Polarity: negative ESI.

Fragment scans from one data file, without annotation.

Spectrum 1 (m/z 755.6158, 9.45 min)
strong (>30%): 755.6159

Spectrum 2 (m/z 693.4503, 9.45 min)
strong (>30%): 202.0788
medium (5-30%): 115.9208 120.0316 126.9647 145.9630 181.0717 203.0821
weak (<5%): 80.0016 100.9337 112.9993 132.8679 134.8652 134.8947 144.9234 467.2831 574.4512 604.4619 671.4660

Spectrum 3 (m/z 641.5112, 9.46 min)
strong (>30%): 641.5113

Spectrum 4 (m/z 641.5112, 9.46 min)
strong (>30%): 202.0788 641.5106

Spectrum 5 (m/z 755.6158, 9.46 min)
strong (>30%): 755.6152
medium (5-30%): 202.0788

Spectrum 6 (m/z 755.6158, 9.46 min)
strong (>30%): 755.6084

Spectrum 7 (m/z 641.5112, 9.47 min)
strong (>30%): 202.0788 641.5121

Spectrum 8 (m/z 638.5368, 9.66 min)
strong (>30%): 638.5367

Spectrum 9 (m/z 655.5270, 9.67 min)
strong (>30%): 202.0788 655.5270

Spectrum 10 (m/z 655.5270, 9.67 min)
strong (>30%): 202.0788 655.5267

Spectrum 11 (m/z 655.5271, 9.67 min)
strong (>30%): 655.5271

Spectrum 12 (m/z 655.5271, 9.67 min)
strong (>30%): 202.0788 655.5274
medium (5-30%): 203.0820

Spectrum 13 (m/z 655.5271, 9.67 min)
strong (>30%): 202.0788 655.5269

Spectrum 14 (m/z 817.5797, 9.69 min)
strong (>30%): 817.5794

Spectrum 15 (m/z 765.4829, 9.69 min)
strong (>30%): 765.4836
medium (5-30%): 225.0076

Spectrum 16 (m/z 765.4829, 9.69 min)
strong (>30%): 765.4827
medium (5-30%): 225.0073

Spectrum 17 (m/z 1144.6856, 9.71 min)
strong (>30%): 1144.6857

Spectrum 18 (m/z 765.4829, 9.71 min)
strong (>30%): 765.4821

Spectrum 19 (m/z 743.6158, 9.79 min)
strong (>30%): 743.6232
medium (5-30%): 202.0788

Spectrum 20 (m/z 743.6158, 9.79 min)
strong (>30%): 743.6244

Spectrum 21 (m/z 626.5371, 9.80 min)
strong (>30%): 626.5367

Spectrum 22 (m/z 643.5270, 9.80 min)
strong (>30%): 202.0788 643.5291

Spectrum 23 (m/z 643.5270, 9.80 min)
strong (>30%): 202.0788 643.5287

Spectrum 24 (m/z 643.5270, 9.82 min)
strong (>30%): 643.5270

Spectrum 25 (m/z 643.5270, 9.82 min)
strong (>30%): 202.0788 643.5290

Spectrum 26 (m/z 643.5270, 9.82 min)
strong (>30%): 643.5297

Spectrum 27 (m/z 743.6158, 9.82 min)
strong (>30%): 743.6158
medium (5-30%): 202.0788

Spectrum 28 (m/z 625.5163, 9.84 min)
strong (>30%): 625.5162

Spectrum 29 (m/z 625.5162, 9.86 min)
strong (>30%): 580.5314
medium (5-30%): 202.0788

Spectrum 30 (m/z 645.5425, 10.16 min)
strong (>30%): 645.5426
